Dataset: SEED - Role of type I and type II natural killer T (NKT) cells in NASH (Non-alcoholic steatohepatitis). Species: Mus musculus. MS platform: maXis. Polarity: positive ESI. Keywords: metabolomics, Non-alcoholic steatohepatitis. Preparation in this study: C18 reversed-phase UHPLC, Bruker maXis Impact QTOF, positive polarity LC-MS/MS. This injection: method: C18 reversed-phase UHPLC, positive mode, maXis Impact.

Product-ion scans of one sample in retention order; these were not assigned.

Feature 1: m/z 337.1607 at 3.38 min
72.082 / 5; 84.082 / 6
86.033 / 5; 86.096 / 4
102.054 / 3; 110.072 / 7
116.070 / 3; 120.080 / 16
136.075 / 3; 141.067 / 5
159.089 / 6; 162.054 / 3
167.082 / 3; 179.081 / 4
195.116 / 3; 203.084 / 4
234.123 / 100; 235.124 / 13

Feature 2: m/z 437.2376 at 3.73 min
84.080 / 5; 86.095 / 5
110.071 / 11; 120.083 / 9
129.101 / 5; 132.079 / 6
147.114 / 7; 156.077 / 10
159.113 / 11; 172.116 / 8
173.133 / 6; 185.165 / 7
213.158 / 7; 229.113 / 8
234.146 / 6; 267.125 / 5
342.201 / 5; 437.236 / 100

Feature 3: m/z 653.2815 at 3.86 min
140.073 / 3; 164.070 / 9
287.139 / 5; 311.139 / 38
312.144 / 14; 313.112 / 3
313.150 / 4; 331.126 / 4
337.117 / 18; 338.124 / 9
339.134 / 6; 452.219 / 100
453.221 / 27; 454.230 / 3
478.198 / 8; 479.201 / 4
496.207 / 4; 635.268 / 5

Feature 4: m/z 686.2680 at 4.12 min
70.066 / 5; 86.096 / 7
116.070 / 5; 120.080 / 6
136.077 / 7; 213.085 / 6
213.123 / 100; 248.097 / 5
281.094 / 5; 301.120 / 8
311.099 / 4; 326.207 / 10
329.115 / 21; 347.123 / 10
394.181 / 5; 424.190 / 7
442.200 / 9; 460.211 / 5

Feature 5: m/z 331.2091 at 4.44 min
144.082 / 2; 145.099 / 4
153.019 / 2; 159.091 / 3
271.060 / 2; 329.193 / 17
331.210 / 100

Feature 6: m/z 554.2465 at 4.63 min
86.095 / 4; 120.080 / 4
130.087 / 3; 136.077 / 5
184.074 / 4; 235.128 / 3
359.136 / 4; 500.210 / 4
518.230 / 12; 534.219 / 5
536.238 / 22; 537.240 / 8
551.305 / 4; 552.233 / 5
554.247 / 100

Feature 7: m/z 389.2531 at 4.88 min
105.070 / 5; 107.087 / 6
353.244 / 10; 387.234 / 44
389.252 / 100

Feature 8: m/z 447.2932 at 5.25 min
91.053 / 4; 147.119 / 4
445.274 / 72; 447.294 / 100

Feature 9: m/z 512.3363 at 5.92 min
109.104 / 4; 119.086 / 3
161.134 / 4; 187.149 / 4
429.240 / 3; 447.249 / 8
465.253 / 8; 510.322 / 6
512.335 / 100

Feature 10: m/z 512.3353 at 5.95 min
135.115 / 7; 413.252 / 7
429.232 / 7; 447.249 / 21
465.252 / 28; 466.254 / 7
484.345 / 7; 512.335 / 100

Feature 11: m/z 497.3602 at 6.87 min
137.131 / 3; 189.162 / 6
201.162 / 5; 219.175 / 4
313.271 / 3; 390.851 / 4
439.355 / 4; 495.307 / 45
497.360 / 100

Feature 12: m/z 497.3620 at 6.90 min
104.108 / 5; 109.102 / 5
495.308 / 24; 497.359 / 100
